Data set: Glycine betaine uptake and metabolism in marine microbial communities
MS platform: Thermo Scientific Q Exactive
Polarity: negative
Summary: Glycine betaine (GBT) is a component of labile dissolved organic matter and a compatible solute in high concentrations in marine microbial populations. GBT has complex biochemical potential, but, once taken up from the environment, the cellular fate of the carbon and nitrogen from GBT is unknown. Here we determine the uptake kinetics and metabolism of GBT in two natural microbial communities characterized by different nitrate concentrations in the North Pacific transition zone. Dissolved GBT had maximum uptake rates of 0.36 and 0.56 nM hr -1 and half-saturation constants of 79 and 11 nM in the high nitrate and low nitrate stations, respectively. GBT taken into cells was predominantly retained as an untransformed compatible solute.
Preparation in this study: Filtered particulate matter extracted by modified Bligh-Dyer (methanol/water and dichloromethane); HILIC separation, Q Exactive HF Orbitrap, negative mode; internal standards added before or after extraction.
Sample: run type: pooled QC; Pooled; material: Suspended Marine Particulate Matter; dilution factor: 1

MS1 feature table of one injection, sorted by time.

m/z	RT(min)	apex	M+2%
81.0446	17.48	4.5e5	-
95.0239	17.48	3.8e5	-
97.0396	17.48	2.6e5	-
138.0663	17.48	2.1e5	-
177.0776	17.48	2.1e5	-
141.0005	17.48	1.0e5	-
129.0912	17.48	8.4e4	-
222.9147	17.51	1.7e5	-
61.0027	17.54	5.9e5	-
246.9302	17.54	1.5e5	-
98.9657	17.54	1.3e5	-
184.9374	17.56	1.3e5	-
174.9404	17.56	8.4e4	-
101.0233	17.57	1.5e5	-
108.0192	17.61	3.7e5	-
125.0346	17.61	2.3e5	-
160.0509	17.61	1.8e5	-
146.0350	17.61	1.1e5	-
110.0430	17.61	1.0e5	-
61.0359	17.64	3.2e5	-
60.9573	17.65	1.8e5	-
87.0188	17.67	1.2e5	-
286.8888	17.68	1.4e5	-
165.0187	17.70	1.5e5	-
72.0079	17.70	1.3e5	-
150.9587	17.71	1.0e5	-
211.9175	17.71	9.4e4	-
61.0047	17.73	2.4e5	-
80.0105	17.75	1.5e5	-
120.0557	17.76	6.0e5	-
121.0509	17.76	6.0e5	-
131.0354	17.76	5.1e5	-
171.0669	17.76	4.8e5	-
157.0512	17.76	4.4e5	-
105.0447	17.76	4.3e5	-
61.0169	17.76	3.1e5	-
147.0668	17.76	2.6e5	-
173.0462	17.76	1.7e5	-
60.9669	17.78	3.2e5	-
245.9139	17.78	1.6e5	-
295.8876	17.78	1.4e5	-
90.0086	17.79	2.6e5	-
133.0398	17.79	1.1e5	-
164.9387	17.79	9.7e4	-
134.0351	17.82	6.7e5	-
122.0349	17.82	6.7e5	-
81.0446	17.82	5.6e5	-
82.0399	17.82	5.6e5	-
95.0240	17.82	5.1e5	-
150.0665	17.82	4.9e5	-
159.0669	17.82	4.6e5	-
110.0349	17.82	4.5e5	-
108.0192	17.82	4.1e5	-
175.0620	17.82	4.1e5	-
123.0554	17.82	3.8e5	-
124.0507	17.82	3.7e5	-
99.0189	17.82	2.3e5	-
114.0186	17.82	1.9e5	-
137.0347	17.82	1.9e5	-
96.0080	17.82	1.6e5	-
144.0558	17.82	1.6e5	-
222.9297	17.82	1.4e5	-
227.9815	17.84	2.2e5	-
315.8840	17.84	1.2e5	-
112.9845	17.84	1.1e5	-
253.9028	17.86	1.7e5	-
98.9657	17.86	1.3e5	-
73.0283	17.87	2.3e5	-
207.9530	17.87	1.5e5	-
141.0006	17.87	1.1e5	-
191.0570	17.87	1.1e5	-
203.9285	17.89	1.8e5	-
84.0079	17.90	1.4e5	-
133.0592	17.90	1.4e5	-
232.9240	17.90	1.1e5	-
111.0189	17.90	1.1e5	-
272.9245	17.92	2.5e5	-
199.1700	17.92	1.2e5	-
129.0548	17.92	9.8e4	-
118.0400	17.93	5.2e5	-
162.0666	17.93	2.8e5	-
147.0667	17.93	2.2e5	-
160.0508	17.93	1.9e5	-
201.0779	17.93	1.8e5	-
184.0623	17.93	1.3e5	-
190.0729	17.93	1.3e5	-
89.0132	17.93	9.6e4	-
130.0401	17.95	3.8e5	-
121.0396	17.95	3.7e5	-
107.0240	17.95	2.9e5	-
187.0621	17.95	2.3e5	-
138.0663	17.95	2.1e5	-
222.9148	17.95	1.6e5	-
172.0623	17.95	1.5e5	-
146.0351	17.95	1.3e5	-
105.9348	17.96	1.4e5	-
173.0827	17.98	1.6e5	-
249.9702	18.00	1.4e5	-
184.9375	18.00	8.0e4	-
80.0105	18.01	1.0e5	-
60.8697	18.03	5.9e5	-
61.0043	18.03	2.6e5	-
138.0188	18.03	1.2e5	-
60.9788	18.04	1.9e5	-
97.0396	18.06	2.9e5	-
227.9824	18.09	2.1e5	-
198.9558	18.12	9.5e4	-
88.0028	18.14	1.2e5	-
101.0233	18.15	1.6e5	-
314.8815	18.15	1.6e5	-
61.0271	18.17	3.4e5	-
61.0368	18.17	1.7e5	-
60.9794	18.18	4.4e5	-
87.0188	18.18	1.2e5	-
100.0393	18.18	9.2e4	-
148.9610	18.20	4.6e5	-
117.0183	18.21	1.6e5	-
244.9036	18.23	2.2e5	-
246.9301	18.23	1.2e5	-
129.0912	18.25	1.4e5	-
61.0168	18.26	3.6e5	-
93.0082	18.26	1.9e5	-
121.0396	18.26	1.9e5	-
99.0188	18.26	1.9e5	-
192.9719	18.26	1.6e5	-
105.9349	18.26	1.5e5	-
187.0619	18.26	1.4e5	-
146.0715	18.26	1.3e5	-
173.0462	18.26	1.1e5	-
60.9667	18.28	3.5e5	-
98.9656	18.28	9.4e4	-
60.9566	18.29	3.5e5	-
61.0086	18.29	1.8e5	-
146.0239	18.29	1.2e5	-
184.9373	18.29	1.1e5	-
161.0461	18.29	9.3e4	-
128.0344	18.32	1.1e5	-
246.9299	18.35	9.4e4	-
232.9242	18.39	1.4e5	-
256.9468	18.42	1.5e5	-
134.9809	18.43	1.9e5	-
60.9776	18.46	1.3e5	-
148.0508	18.48	6.5e5	-
121.0509	18.48	5.2e5	-
157.0512	18.48	3.5e5	-
175.0618	18.48	3.4e5	-
111.0553	18.48	3.2e5	-
121.0397	18.48	2.6e5	-
187.0621	18.48	2.1e5	-
125.0346	18.48	2.1e5	-
138.0663	18.48	2.0e5	-
144.0558	18.48	1.9e5	-
173.0461	18.48	1.9e5	-
286.8888	18.48	1.7e5	-
149.0460	18.48	1.7e5	-
165.0187	18.48	1.5e5	-
166.0615	18.48	1.4e5	-
146.0350	18.48	1.3e5	-
315.8840	18.48	1.2e5	-
190.0729	18.48	9.4e4	-
166.0535	18.48	9.0e4	-
238.9486	18.49	3.1e5	-
163.0618	18.51	5.2e5	-
122.0350	18.51	4.8e5	-
131.0354	18.51	4.8e5	-
134.0351	18.51	4.4e5	-
99.0189	18.51	2.2e5	-
189.0777	18.51	2.2e5	-
97.0396	18.51	2.1e5	-
160.0510	18.51	2.1e5	-
119.0241	18.51	2.0e5	-
84.0079	18.51	1.8e5	-
93.0082	18.51	1.5e5	-
96.0080	18.51	1.4e5	-
112.9846	18.51	8.3e4	-
98.9657	18.54	1.2e5	-
60.9785	18.56	2.4e5	-
245.9138	18.56	1.8e5	-
137.9396	18.56	1.3e5	-
118.0400	18.57	4.3e5	-
133.0398	18.57	1.5e5	-
112.9982	18.57	1.1e5	-
61.0099	18.59	1.5e5	-
88.0028	18.59	1.3e5	-
249.9704	18.60	1.2e5	-
227.9812	18.62	2.1e5	-
203.9285	18.62	1.9e5	-
157.0117	18.62	1.0e5	-
161.0460	18.64	1.3e5	-
246.9302	18.65	1.2e5	-
129.0912	18.67	1.2e5	-
184.9374	18.68	1.0e5	-
105.9349	18.70	1.3e5	-
111.0189	18.71	1.6e5	-
165.0187	18.71	1.4e5	-
222.9296	18.71	1.3e5	-
96.0080	18.74	1.4e5	-
87.0188	18.76	1.4e5	-
198.9556	18.76	1.2e5	-
220.9164	18.79	1.2e5	-
